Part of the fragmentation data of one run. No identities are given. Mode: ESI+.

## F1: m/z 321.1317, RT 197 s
large, above 15% of base peak: m/z 301.157 305.137 319.166 321.132
small, below 15%: m/z 99.080 105.032 132.044 133.102 137.062 189.064 190.072 197.013 199.062 215.018 263.082 265.105 302.177 303.118

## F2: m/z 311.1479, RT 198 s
large, above 15% of base peak: m/z 105.035 149.060 150.056 151.040 248.128 249.135 266.138 293.139 309.133 309.167 311.147
small, below 15%: m/z 107.087 121.066 149.097 153.090 181.086 251.124 292.162

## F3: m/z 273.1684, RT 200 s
large, above 15% of base peak: m/z 271.153 273.168
small, below 15%: m/z 95.052 99.045 105.071 107.086 109.064 111.081 119.087 133.099 135.082 139.077 149.097 163.029 181.049 208.171 226.182 227.186

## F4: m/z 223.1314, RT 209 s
large, above 15% of base peak: m/z 105.035 109.102 119.087 123.081 151.071 167.040 203.058 223.132
small, below 15%: m/z 81.071 91.053 109.065 127.008 133.103 137.058 142.068 145.019 185.048 215.021

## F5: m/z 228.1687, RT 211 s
large, above 15% of base peak: m/z 79.056 81.071 91.055 93.071 95.087 97.066 105.071 107.087 109.066 109.102 119.086 121.102 123.081 125.096 133.102 135.081 149.134 151.113

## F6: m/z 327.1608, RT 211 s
large, above 15% of base peak: m/z 137.060 151.076 167.039 185.049 203.059 229.077 247.086 283.123 301.134 325.165 325.200
small, below 15%: m/z 123.080 125.059 135.082 159.034 163.076 211.066 265.110

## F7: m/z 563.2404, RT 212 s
large, above 15% of base peak: m/z 245.070 263.082 301.097 319.108
small, below 15%: m/z 209.050 227.061 246.074 267.159 281.090 285.132 302.101 303.100 305.137 320.112 321.114 563.241

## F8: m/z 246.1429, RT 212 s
large, above 15% of base peak: m/z 79.056 81.072 83.088 97.103 107.087 125.097 126.100 135.081 171.104 227.129
small, below 15%: m/z 67.057 69.072 91.056 105.034 105.072 129.024 163.029 189.112

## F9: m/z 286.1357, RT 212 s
large, above 15% of base peak: m/z 107.085 123.081 125.060 125.096 133.103 139.076 141.091 149.098 159.069 161.094 163.031 163.113 191.107 203.059 209.118 245.070 257.101 286.134

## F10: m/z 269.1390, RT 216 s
large, above 15% of base peak: m/z 97.065 111.082 123.080 125.061 145.102 149.098 150.100 171.034 189.045 191.108 209.051 209.118 227.060 245.070 249.149 267.158
small, below 15%: m/z 101.062 173.097

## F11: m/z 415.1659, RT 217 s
large, above 15% of base peak: m/z 209.050 227.060 245.071 263.081
small, below 15%: m/z 153.023 171.034 189.044 228.064 246.075 264.085 281.091 415.165

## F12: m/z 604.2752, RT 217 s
large, above 15% of base peak: m/z 227.060 245.071 263.082 415.166 416.169
small, below 15%: m/z 246.074 264.085 281.092 417.170 433.177

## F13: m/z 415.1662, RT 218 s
large, above 15% of base peak: m/z 209.050 227.060 245.072 263.082
small, below 15%: m/z 153.024 171.034 189.044 228.063 246.076 247.077 264.086 281.092 415.166

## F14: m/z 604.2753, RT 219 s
large, above 15% of base peak: m/z 227.060 245.071 263.082 415.166 416.170
small, below 15%: m/z 211.170 246.073 264.084 281.091 307.152 323.149 395.205 417.174 433.177

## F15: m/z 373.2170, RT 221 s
large, above 15% of base peak: m/z 89.061 95.086 107.086 109.102 133.099 135.119 137.060 137.098 149.062 151.150 175.149 193.160 211.170 221.083
small, below 15%: m/z 121.103 125.060 125.097 219.069

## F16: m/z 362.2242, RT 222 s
large, above 15% of base peak: m/z 89.060 105.033 109.069 119.087 123.081 149.098 154.124 163.077 163.114 165.090 172.134 189.115 207.102 227.061 233.079 245.072 263.082 345.181

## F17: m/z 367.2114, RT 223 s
large, above 15% of base peak: m/z 365.195 367.211
small, below 15%: m/z 107.085 119.087 125.060 149.102 161.098 167.108 183.103 209.121 263.077 283.086 289.099 304.192 347.185 348.215 349.199 365.155

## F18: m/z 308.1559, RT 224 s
large, above 15% of base peak: m/z 105.072 125.062 135.084 145.102 151.075 227.062 245.072 289.142 308.158
small, below 15%: m/z 81.071 91.057 99.048 107.088 119.088 147.084 165.091 209.052 263.081

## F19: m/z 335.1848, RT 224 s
large, above 15% of base peak: m/z 300.199 318.208 319.211 335.184
small, below 15%: m/z 105.036 149.061 163.114 167.071 181.123 189.050 245.070 272.203 290.215 301.203 317.174 319.151 333.130 333.170

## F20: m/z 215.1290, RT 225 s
large, above 15% of base peak: m/z 79.056 83.087 97.103 107.087 125.097 215.129
small, below 15%: m/z 81.072 83.051 87.047 91.056 93.071 99.045 101.096 105.071 117.069 126.099 135.081 197.118

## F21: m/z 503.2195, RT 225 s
large, above 15% of base peak: m/z 227.060 245.071 263.081 271.086 289.098
small, below 15%: m/z 181.049 209.051 233.080 246.074 255.122 264.084 272.090 290.100 291.120 307.109 308.111 500.198 503.218

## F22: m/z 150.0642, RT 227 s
large, above 15% of base peak: m/z 77.040 105.035
small, below 15%: m/z 95.051 106.038 150.064

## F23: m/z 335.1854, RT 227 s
large, above 15% of base peak: m/z 105.035 145.019 149.061 160.992 163.029 179.003 197.014 207.055 215.024 230.071 249.045 267.056 285.066
small, below 15%: m/z 106.038 181.040 225.066 268.059 286.070

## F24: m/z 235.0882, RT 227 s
large, above 15% of base peak: m/z 105.035 149.061 212.987 233.080
small, below 15%: m/z 77.040 81.035 95.051 97.103 106.037 125.096 128.965 132.975 150.064 150.987 182.977 194.975 215.129 230.995

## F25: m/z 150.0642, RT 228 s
large, above 15% of base peak: m/z 77.040 105.035
small, below 15%: m/z 95.051 106.038

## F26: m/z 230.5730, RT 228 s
large, above 15% of base peak: m/z 105.035 149.061 160.992 179.003 197.014 215.024
small, below 15%: m/z 77.040 100.992 106.038 145.018 147.984 150.064 161.996 163.029 165.995 184.006 198.017 216.027

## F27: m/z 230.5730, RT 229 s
large, above 15% of base peak: m/z 105.035 149.061 160.992 179.003 197.013 215.024
small, below 15%: m/z 77.040 95.051 100.992 106.038 145.019 147.985 163.029 165.995 180.006 184.005 198.017 202.016

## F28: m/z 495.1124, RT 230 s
large, above 15% of base peak: m/z 160.992 179.002 197.014 215.024 249.045 267.056 285.022 285.066 303.032 305.031
small, below 15%: m/z 151.040 181.049 250.048 268.060 286.070 287.020 289.142 304.035

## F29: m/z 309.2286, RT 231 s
large, above 15% of base peak: m/z 105.035 145.017 149.061 160.992 163.029 179.003 197.013 215.025 230.071 267.055 285.067 307.151
small, below 15%: m/z 93.070 107.088 163.111 181.040 207.057 212.985

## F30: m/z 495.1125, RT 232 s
large, above 15% of base peak: m/z 179.003 197.014 215.024 249.045 267.056 283.087 285.067 301.098 303.033 319.109
small, below 15%: m/z 151.039 160.992 245.050 267.122 285.021 289.142 302.102 305.029

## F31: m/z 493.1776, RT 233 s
large, above 15% of base peak: m/z 160.992 179.003 197.014 215.024 249.045 267.055 283.087 285.066 301.097 303.032 319.109
small, below 15%: m/z 233.081 263.083 268.058 281.173 283.153 285.021 302.103

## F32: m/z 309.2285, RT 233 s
large, above 15% of base peak: m/z 105.035 123.082 133.102 145.018 145.104 149.062 160.992 163.030 179.003 197.013 207.056 212.984 215.025 230.069 267.056 285.066 307.154 307.193

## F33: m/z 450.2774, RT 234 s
large, above 15% of base peak: m/z 73.030 80.055 89.061 102.069 124.081 133.087 233.080 237.110 239.060 257.070 275.082 433.222
small, below 15%: m/z 105.037 160.992 238.116 238.145 285.066 448.267

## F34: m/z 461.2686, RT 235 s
large, above 15% of base peak: m/z 89.061 133.087 177.114 233.080 234.083 249.148 251.127 251.163 253.143 271.086 279.094
small, below 15%: m/z 102.068 124.086 167.107 204.046 252.166 253.077 289.098

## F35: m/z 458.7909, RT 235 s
large, above 15% of base peak: m/z 89.060 133.086 233.080 249.146 251.163
small, below 15%: m/z 105.034 124.081 135.085 177.111 197.014 234.083 245.072 247.089 249.108 250.155 251.129 267.058 457.239

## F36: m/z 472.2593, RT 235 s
large, above 15% of base peak: m/z 233.080 261.112 263.126 265.142 469.245 472.260
small, below 15%: m/z 89.062 105.035 133.087 149.060 262.118 267.158 277.095 285.069 295.135 469.278 469.750 470.269

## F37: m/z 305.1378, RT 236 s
large, above 15% of base peak: m/z 305.137
small, below 15%: m/z 121.067 135.082 145.104 153.127 160.991 163.112 179.003 179.132 181.120 197.015 215.027 229.078 247.089 272.201 288.196 290.212 303.120

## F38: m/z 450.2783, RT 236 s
large, above 15% of base peak: m/z 133.087 197.014 233.079 234.084 239.060 239.126 241.142 249.147 257.073
small, below 15%: m/z 105.033 149.061 167.107 237.112 267.058 275.079 433.214 435.247 447.211

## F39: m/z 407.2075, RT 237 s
large, above 15% of base peak: m/z 405.189 407.207
small, below 15%: m/z 125.096 149.060 155.109 163.077 181.051 183.100 217.143 233.079 249.113 249.146 251.089 251.130 267.055 387.175 389.195 391.210

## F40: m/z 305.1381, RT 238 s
large, above 15% of base peak: m/z 288.198 302.214 303.217 305.138
small, below 15%: m/z 83.051 105.034 122.061 136.079 149.098 151.041 160.994 178.125 179.130 197.015 200.146 246.190 289.204 303.172

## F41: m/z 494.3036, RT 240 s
large, above 15% of base peak: m/z 89.061 102.069 124.082 133.087 160.991 177.113 179.004 197.016 233.080 249.044 267.055 283.156 285.021 285.067 303.033 311.080 315.231 491.262

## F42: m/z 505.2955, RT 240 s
large, above 15% of base peak: m/z 89.061 133.087 144.078 177.112 233.078 277.106
small, below 15%: m/z 87.045 102.070 134.087 149.063 166.093 215.024 221.141 249.147 267.058 278.112 285.064 295.152

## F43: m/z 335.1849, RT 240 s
large, above 15% of base peak: m/z 335.186
small, below 15%: m/z 105.034 105.070 123.081 149.062 149.097 150.065 159.118 163.076 179.002 181.050 197.013 213.113 215.027 233.114 267.053 319.191 333.170

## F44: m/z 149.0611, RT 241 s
large, above 15% of base peak: m/z 77.040 105.035 149.061
small, below 15%: m/z 78.043 95.050 106.039 107.040

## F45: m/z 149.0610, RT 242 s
large, above 15% of base peak: m/z 77.040 105.035 149.062
small, below 15%: m/z 81.034 95.051 106.040

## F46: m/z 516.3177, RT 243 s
large, above 15% of base peak: m/z 305.139 306.142
small, below 15%: m/z 73.031 89.061 102.068 124.084 133.087 146.095 153.091 177.115 233.079 259.086 277.099 303.125 307.148 307.191 315.163 513.277

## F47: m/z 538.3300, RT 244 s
large, above 15% of base peak: m/z 89.062 102.068 124.083 133.087 177.113 277.097 337.106 535.303
small, below 15%: m/z 80.057 134.092 155.100 241.075 259.087 325.131 325.164 335.179 443.199 536.294

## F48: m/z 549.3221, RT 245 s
large, above 15% of base peak: m/z 89.061 133.088 177.114 233.078 337.107 338.109
small, below 15%: m/z 102.068 124.082 144.078 221.139 321.170 323.153 337.163 339.116 349.166 365.137 365.185 547.282

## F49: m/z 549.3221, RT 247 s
large, above 15% of base peak: m/z 337.107 338.112
small, below 15%: m/z 89.061 133.086 177.116 233.080 249.150 309.167 321.130 321.169 323.183 325.163 337.166 339.147 343.153 349.162 365.131 547.256

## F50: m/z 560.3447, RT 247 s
large, above 15% of base peak: m/z 89.062 102.069 124.083 133.087 177.113 233.080 249.145 337.108 349.166 349.199 351.178
small, below 15%: m/z 131.072 146.095 155.101 289.105 347.186 350.167 351.213

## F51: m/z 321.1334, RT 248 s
large, above 15% of base peak: m/z 321.133
small, below 15%: m/z 95.051 97.065 107.087 119.089 123.044 125.098 145.101 160.993 163.075 171.121 175.112 177.093 189.091 288.201 304.235 305.177 319.156

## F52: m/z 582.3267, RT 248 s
large, above 15% of base peak: m/z 133.088 582.327
small, below 15%: m/z 89.061 124.081 144.076 166.090 177.113 181.052 267.158 269.136 335.150 335.184 337.107 375.181 558.016 579.315 579.821 580.321

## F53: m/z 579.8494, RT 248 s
large, above 15% of base peak: m/z 89.061 102.069 124.083 133.087 177.114
small, below 15%: m/z 73.031 131.072 144.077 146.093 166.093 221.139 233.077 267.161 331.114 335.149 335.182 337.109 577.307

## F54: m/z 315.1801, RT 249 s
large, above 15% of base peak: m/z 149.061 315.179
small, below 15%: m/z 97.067 97.104 98.976 105.035 106.037 107.050 127.076 150.065 151.076 158.998 171.103 182.996 189.117 219.019 237.093 255.158

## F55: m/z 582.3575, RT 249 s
large, above 15% of base peak: m/z 89.061 124.082 133.087 155.100 177.113 245.074 337.107
small, below 15%: m/z 102.068 181.050 263.081 267.158 335.184 339.147 369.125 375.182 558.012 579.323 580.292

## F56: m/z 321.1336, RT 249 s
large, above 15% of base peak: m/z 123.042 123.082 319.150 321.132
small, below 15%: m/z 105.072 121.103 123.120 125.096 133.102 134.096 145.104 151.049 163.114 177.129 179.004 191.068 227.100 241.073

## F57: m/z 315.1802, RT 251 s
large, above 15% of base peak: m/z 105.035 149.061 315.180
small, below 15%: m/z 95.088 97.102 99.046 106.040 107.051 121.064 125.060 125.097 137.097 150.065 151.075 169.085 211.075 237.093 255.158

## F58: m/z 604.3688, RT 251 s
large, above 15% of base peak: m/z 89.061 102.069 124.082 133.087 177.114
small, below 15%: m/z 73.030 80.057 87.046 134.090 146.095 155.100 221.141 337.107 351.218 391.179 393.190 601.326 601.832

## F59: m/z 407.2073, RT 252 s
large, above 15% of base peak: m/z 237.162 251.128 389.197 405.191 407.206
small, below 15%: m/z 123.082 125.060 125.097 167.068 207.099 213.114 219.151 233.077 233.117 252.129 293.138 390.199 391.216

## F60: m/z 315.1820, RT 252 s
large, above 15% of base peak: m/z 105.035 149.062 315.181
small, below 15%: m/z 83.087 97.066 97.101 107.089 119.088 121.102 123.082 125.062 125.097 133.104 150.064 187.117 245.072 255.161 313.169

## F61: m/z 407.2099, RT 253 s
large, above 15% of base peak: m/z 215.130 219.152 237.163 251.129 405.194 407.210
small, below 15%: m/z 125.060 125.098 191.158 197.120 220.153 233.116 238.163 249.111 252.131 265.145 293.138 389.198

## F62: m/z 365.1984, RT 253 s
large, above 15% of base peak: m/z 165.057 219.007 249.114 346.242 363.184 365.199
small, below 15%: m/z 99.046 121.067 123.082 145.103 149.060 154.125 167.071 250.116 328.230 347.184 347.243 349.201

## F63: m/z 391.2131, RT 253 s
large, above 15% of base peak: m/z 373.203 389.256 391.214
small, below 15%: m/z 119.088 125.059 125.098 149.061 167.071 171.105 189.114 213.115 235.098 245.142 251.129 258.140 333.172 374.203 389.200

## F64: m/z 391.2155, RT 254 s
large, above 15% of base peak: m/z 389.257 391.214
small, below 15%: m/z 171.104 227.131 251.130 333.171 373.206 389.203

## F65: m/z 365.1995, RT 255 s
large, above 15% of base peak: m/z 346.243 363.184 365.199
small, below 15%: m/z 93.071 99.046 107.089 117.094 133.101 143.087 149.063 163.114 165.093 207.103 249.115 249.154 307.156 347.252 349.208

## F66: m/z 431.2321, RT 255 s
large, above 15% of base peak: m/z 89.061 125.099 133.087 149.098 227.129 233.080 245.075 431.231
small, below 15%: m/z 97.066 102.070 145.105 149.061 153.093 167.106 171.105 209.121 263.082 429.213

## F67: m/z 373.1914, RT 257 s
large, above 15% of base peak: m/z 83.088 97.105 101.061 111.046 111.084 125.098 147.120 149.062 153.094 155.108 161.100 165.092 167.073 203.099 217.076 229.074 235.097 247.090

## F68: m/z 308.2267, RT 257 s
large, above 15% of base peak: m/z 179.134 262.220 290.216 291.218 308.226
small, below 15%: m/z 122.063 123.070 136.078 178.125 192.140 206.158 263.225 292.224

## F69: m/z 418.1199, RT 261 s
large, above 15% of base peak: m/z 91.057 200.076 222.059 228.056 237.061 238.025 246.067 256.035 274.046 292.057
small, below 15%: m/z 155.018 219.050 223.047 232.051 238.060 247.065 301.095 319.105

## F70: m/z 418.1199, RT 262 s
large, above 15% of base peak: m/z 91.056 155.018 200.077 222.059 223.047 228.056 232.051 237.061 238.024 246.066 256.034 274.045 292.056
small, below 15%: m/z 123.082 219.050 238.060 247.066 264.025

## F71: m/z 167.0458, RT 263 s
large, above 15% of base peak: m/z 91.057 104.934 122.946
small, below 15%: m/z 65.042 73.994 77.040 84.962 93.073 95.090 97.995 105.036 106.067 115.057 119.062 124.087 137.013 139.009

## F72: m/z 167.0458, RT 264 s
large, above 15% of base peak: m/z 65.041 84.962 91.057 100.994 104.934 105.035 122.944
small, below 15%: m/z 71.954 77.043 81.072 92.060 95.053 109.063 119.063 119.946 120.085 140.954 163.028

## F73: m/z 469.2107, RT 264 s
large, above 15% of base peak: m/z 225.078 449.253 466.256 466.322 467.268 467.326 469.213
small, below 15%: m/z 111.082 121.103 125.098 211.095 233.081 251.128 255.094 261.112 267.159 269.138 466.223

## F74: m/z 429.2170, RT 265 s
large, above 15% of base peak: m/z 233.081 427.199
small, below 15%: m/z 93.073 95.089 123.081 125.099 139.079 141.092 153.094 163.077 171.104 177.058 183.066 189.116 209.121 234.086 245.145 267.126

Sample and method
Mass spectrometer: maXis
This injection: material: swab
Data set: International Space Station Swab Testing - Maxis
